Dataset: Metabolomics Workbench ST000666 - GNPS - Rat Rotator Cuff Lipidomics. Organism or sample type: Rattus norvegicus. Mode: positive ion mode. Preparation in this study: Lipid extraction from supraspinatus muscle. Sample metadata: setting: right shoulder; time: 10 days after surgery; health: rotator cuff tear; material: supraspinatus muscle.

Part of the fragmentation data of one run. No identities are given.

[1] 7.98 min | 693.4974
59.063 2
245.228 2
263.239 4
264.266 2
295.196 2
313.207 2
321.208 20
339.221 6
353.268 6
355.285 31
377.235 4
379.285 51
381.302 7
407.317 4
547.482 6
575.503 32
617.510 8
633.477 51
634.616 4
649.522 9
650.521 8
652.552 100
652.634 22

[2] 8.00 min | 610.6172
252.269 5
262.260 3
264.269 77
282.282 11
313.274 3
337.276 5
550.630 73
558.568 3
572.579 3
576.572 33
584.587 11
594.590 5
600.693 2
602.486 3
602.541 27
602.586 100

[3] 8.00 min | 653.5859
59.064 6
252.269 3
263.237 6
264.243 6
264.269 39
282.279 6
293.227 8
311.238 20
355.285 35
356.289 41
379.286 39
380.288 56
382.307 3
385.272 5
407.317 4
408.322 5
548.476 9
550.628 18
575.502 4
576.509 48
576.567 6
584.579 8
602.588 100
603.527 3
620.525 21
620.601 14
635.540 10
651.493 3

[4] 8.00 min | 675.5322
264.271 3
293.227 3
311.236 5
355.285 10
356.290 13
379.284 13
380.287 19
385.277 2
407.320 3
548.475 2
550.627 2
576.510 17
584.579 3
602.589 13
635.536 3
653.554 100
675.532 45

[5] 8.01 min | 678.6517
59.063 11
264.267 3
311.241 4
355.286 8
356.292 12
379.284 11
380.289 17
381.300 2
408.332 3
548.479 4
576.505 15
584.582 4
602.591 11
602.630 3
617.191 2
620.501 4
620.536 5
620.596 6
635.523 3
653.557 89
675.534 100
675.583 3
675.617 5
678.654 37

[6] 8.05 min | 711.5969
221.086 3
225.042 2
239.096 3
281.053 2
285.011 2
299.061 4
341.017 10
355.070 14
359.029 19
400.984 2
429.087 35
643.528 6
659.504 4
679.581 3
679.660 2
684.204 100
684.510 2

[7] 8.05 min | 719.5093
59.063 5
184.073 4
285.012 2
299.058 3
319.195 7
321.211 15
339.222 8
355.069 7
359.028 17
375.218 2
429.090 23
578.519 2
602.516 2
604.551 2
643.527 7
659.494 37
679.551 2
679.587 3
684.202 100
719.515 71

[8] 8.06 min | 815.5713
184.073 100
185.076 14
186.079 3
195.035 20
319.195 6
321.210 11
337.206 3
339.220 11
359.029 4
375.222 3
377.235 3
429.087 6
445.030 2
603.033 7
604.537 3
621.041 8
643.518 2
659.492 36
684.203 45
719.513 74
719.574 48
756.521 3
797.064 5
813.112 3

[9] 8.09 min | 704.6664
59.063 13
184.073 1
262.252 1
628.606 3
666.639 3
667.529 34
667.645 3
704.669 100

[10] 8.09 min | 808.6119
184.073 13
389.304 3
392.293 6
417.336 16
603.533 2
614.182 2
625.517 5
628.608 3
643.534 2
665.006 3
667.532 18
667.610 6
704.667 100
725.228 2
749.511 6

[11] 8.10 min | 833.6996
184.073 19
686.620 6
808.602 9
827.702 100
833.702 33

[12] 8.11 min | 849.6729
184.073 9
650.522 7
666.616 14
669.606 3
686.617 3
773.517 2
774.508 4
790.611 24
791.627 3
808.582 2
808.606 2
808.638 3
827.617 4
827.705 72
833.598 100
833.705 69

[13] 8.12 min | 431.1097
116.968 6
195.036 71
237.083 100
337.275 50
431.111 4

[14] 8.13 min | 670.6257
262.256 2
628.600 20
629.554 4
646.619 2
668.530 9
668.598 100

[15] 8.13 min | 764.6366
184.073 2
282.280 3
387.289 2
467.380 2
491.374 3
575.502 2
628.604 10
646.624 2
668.537 7
668.595 61
670.547 100

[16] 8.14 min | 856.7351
668.597 2
780.570 12
780.676 15
796.550 3
820.667 100
856.738 35

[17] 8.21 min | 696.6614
311.294 2
581.545 7
593.597 5
651.537 13
651.651 100
696.658 11

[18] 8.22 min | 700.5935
311.299 5
355.318 15
364.260 2
580.539 8
581.542 28
593.596 3
602.525 10
651.508 2
651.539 15
651.651 100
683.560 4
696.412 3
696.469 4
696.519 3
696.559 20
696.654 35
700.586 22

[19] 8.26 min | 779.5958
183.064 9
405.303 3
407.316 31
409.332 5
597.540 2
599.505 24
616.180 2
616.602 7
687.557 9
704.583 74
779.599 100

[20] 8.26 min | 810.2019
183.065 4
184.073 7
407.315 5
597.539 3
599.508 7
616.177 50
704.582 19
779.598 100
810.208 48

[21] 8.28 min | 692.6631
59.064 21
313.272 3
337.274 4
339.287 3
353.303 5
355.320 4
363.290 4
365.301 2
367.324 4
417.331 2
575.512 5
577.518 2
616.605 3
617.552 22
634.624 4
635.566 2
652.513 1
652.535 3
652.569 7
652.605 6
652.639 3
652.692 1
655.563 5
673.578 10
690.453 2
690.476 3
690.601 18
692.664 100

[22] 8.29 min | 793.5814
184.073 12
185.076 2
197.081 6
264.269 5
392.389 4
614.622 34
617.547 4
632.635 100
651.549 3
652.542 20
690.610 2
692.608 4
692.669 35
712.597 3
735.578 5
755.646 11
773.562 7
773.655 98

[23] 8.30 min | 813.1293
264.269 24
282.280 2
614.624 13
632.636 46
650.646 7
773.655 3
793.606 9
794.689 100

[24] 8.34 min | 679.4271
343.055 2
355.285 47
383.316 10
399.116 5
455.180 17
511.243 100
523.474 16
551.506 18
567.306 41
619.178 2
623.370 41
628.551 69
679.431 72

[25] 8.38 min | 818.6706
184.074 28
185.076 6
186.078 4
264.270 16
614.629 7
616.605 4
632.634 6
634.609 2
653.549 2
728.587 5
760.585 4
794.600 10
794.687 100

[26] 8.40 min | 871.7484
59.063 15
184.074 39
185.076 4
197.082 11
235.097 5
614.484 4
615.507 4
632.637 8
633.639 7
677.547 13
677.619 4
730.569 14
794.619 34
794.681 25
795.618 32
795.690 19
812.692 6
813.696 10
834.611 12
834.679 100
853.576 4
853.685 4
869.675 4

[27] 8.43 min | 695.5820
355.285 6
381.300 12
383.317 5
549.490 7
577.515 5
579.538 7
580.537 24
619.528 8
636.627 18
654.566 28
654.638 100

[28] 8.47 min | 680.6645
59.063 5
263.237 6
379.285 11
381.301 10
383.317 56
407.317 72
409.332 4
575.505 68
603.534 8
645.544 3
663.560 2
670.614 100
680.662 14

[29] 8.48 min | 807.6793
59.063 4
184.074 59
185.077 6
379.284 3
381.308 3
383.316 26
407.317 33
409.332 3
575.505 53
603.532 4
624.508 4
667.502 3
670.613 9
670.646 2
680.581 65
680.649 4
680.672 7
686.547 8
747.482 3
747.596 6
748.490 8
771.519 14
771.565 10
771.615 100
771.687 3
771.732 4
805.011 2
807.681 47

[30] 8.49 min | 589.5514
57.078 5
59.063 5
147.112 5
201.045 13
201.054 6
219.060 7
395.074 83
589.545 100

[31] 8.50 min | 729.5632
264.270 7
311.298 3
337.274 2
339.290 21
341.307 9
347.204 2
365.308 8
367.322 22
369.338 3
589.563 2
604.599 3
612.608 7
630.618 44
631.567 100
648.632 10
649.568 6
666.610 33
666.674 2
711.540 3
729.560 60

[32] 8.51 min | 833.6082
184.074 18
801.583 3
811.619 3
811.711 2
829.718 78
833.607 100

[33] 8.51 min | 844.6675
184.074 9
759.568 2
786.603 3
801.582 6
829.717 29
833.607 100
833.697 5
844.679 51

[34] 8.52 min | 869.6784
59.064 3
197.081 2
235.097 1
237.112 1
613.482 1
668.634 2
729.561 4
731.572 1
761.584 1
792.627 3
793.614 18
811.643 2
829.718 1
833.606 2
844.677 3
851.699 14
866.929 1
869.678 100

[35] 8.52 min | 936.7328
729.563 5
792.623 2
793.615 18
811.639 3
851.700 9
869.679 100
936.734 78

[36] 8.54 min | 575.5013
217.018 100
411.046 21
411.401 6
575.503 27

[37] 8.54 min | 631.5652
217.017 6
250.253 9
251.257 5
262.253 100
263.257 70
264.269 16
265.272 12
280.264 15
281.267 9
369.392 3
575.506 14
601.611 9
613.613 41
629.627 4

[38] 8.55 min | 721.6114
59.063 9
262.255 4
263.257 3
580.546 3
601.618 2
613.607 3
631.569 9
631.622 47
685.538 100
721.602 47

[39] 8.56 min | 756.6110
184.073 16
407.313 3
409.334 6
435.346 16
457.339 3
459.354 2
483.380 3
579.528 2
580.535 8
597.488 4
613.612 4
623.506 3
630.616 3
631.576 7
631.619 27
651.530 5
671.609 22
685.429 3
685.538 85
697.470 7
715.462 3
721.378 5
721.500 92
721.597 100
739.581 9
756.608 85

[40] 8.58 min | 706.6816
59.064 13
263.238 5
265.253 2
337.275 3
395.355 3
407.317 93
409.332 83
601.520 100
630.622 5
657.583 7
671.561 2
689.571 16
692.622 6
706.675 73

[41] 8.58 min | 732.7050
59.063 2
184.074 13
263.238 3
265.256 3
407.316 58
409.332 48
435.348 7
599.504 4
601.519 74
630.617 3
689.575 9
706.597 100
706.683 51
715.586 2
732.700 19

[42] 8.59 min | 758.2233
147.067 1
149.046 1
184.074 6
221.086 2
225.044 1
239.096 1
281.052 9
295.103 1
299.063 8
326.966 1
341.017 4
344.976 1
355.071 5
359.029 3
407.316 4
409.331 2
415.037 5
429.090 8
435.349 2
503.107 11
599.509 2
601.520 7
706.601 9
706.685 5
732.559 12
732.609 10
732.700 6
758.222 100

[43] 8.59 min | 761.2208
184.074 11
239.097 3
281.052 4
299.062 13
341.019 2
355.070 6
359.030 7
415.038 6
429.087 8
503.110 12
506.106 3
706.603 3
732.560 5
732.623 2
732.701 3
758.220 100
758.571 14
761.222 49

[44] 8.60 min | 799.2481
59.063 3
184.075 5
217.018 60
299.063 4
300.066 3
393.035 2
411.047 100
429.039 2
429.088 3
432.086 2
503.109 5
505.108 3
506.109 3
587.053 23
605.073 41
732.550 2
758.220 43
758.574 9
760.584 20
761.048 2
761.221 53
761.587 17
781.083 10
799.250 33

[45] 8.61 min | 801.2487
59.063 5
184.073 3
217.019 49
218.023 4
393.040 4
411.048 100
412.048 5
413.051 4
429.041 3
587.053 30
589.052 9
605.076 42
607.027 4
658.991 7
740.990 13
758.221 18
758.570 6
761.218 30
761.573 3
761.606 5
781.040 3
781.078 11
783.073 4
783.101 3
799.104 23
799.253 31
799.547 8
801.250 47

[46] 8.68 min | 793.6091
184.071 2
197.083 4
397.334 3
575.507 2
579.538 12
589.528 3
618.614 3
648.621 2
652.544 5
658.611 7
674.586 5
692.484 2
694.604 9
694.682 100
701.565 2
729.562 2
736.605 21
736.656 3
793.609 65

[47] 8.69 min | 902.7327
184.073 13
293.211 9
575.502 26
603.464 3
603.531 3
605.479 28
629.477 42
631.491 3
694.683 12
736.606 2
793.613 14
829.564 4
829.719 100
867.709 3
885.716 9

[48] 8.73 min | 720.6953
59.063 5
184.072 2
421.331 10
423.346 11
579.536 8
601.519 11
618.617 3
644.636 11
662.636 3
684.624 100
720.698 57

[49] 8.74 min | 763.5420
59.063 7
184.073 34
185.077 5
421.331 21
423.347 19
579.531 14
601.520 28
605.553 5
615.541 3
644.634 6
684.629 45
685.606 5
703.592 5
720.477 3
720.555 16
720.611 76
720.699 100
761.165 2
761.201 2

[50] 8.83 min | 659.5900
197.081 3
264.268 4
265.272 2
313.273 4
341.305 33
369.333 5
389.306 2
607.565 100
642.601 9
659.596 20

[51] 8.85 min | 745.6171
197.080 34
198.084 5
237.112 3
599.503 8
600.505 11
601.507 5
604.534 2
695.542 3
696.550 2
709.555 4
710.560 3
727.566 100
728.566 25
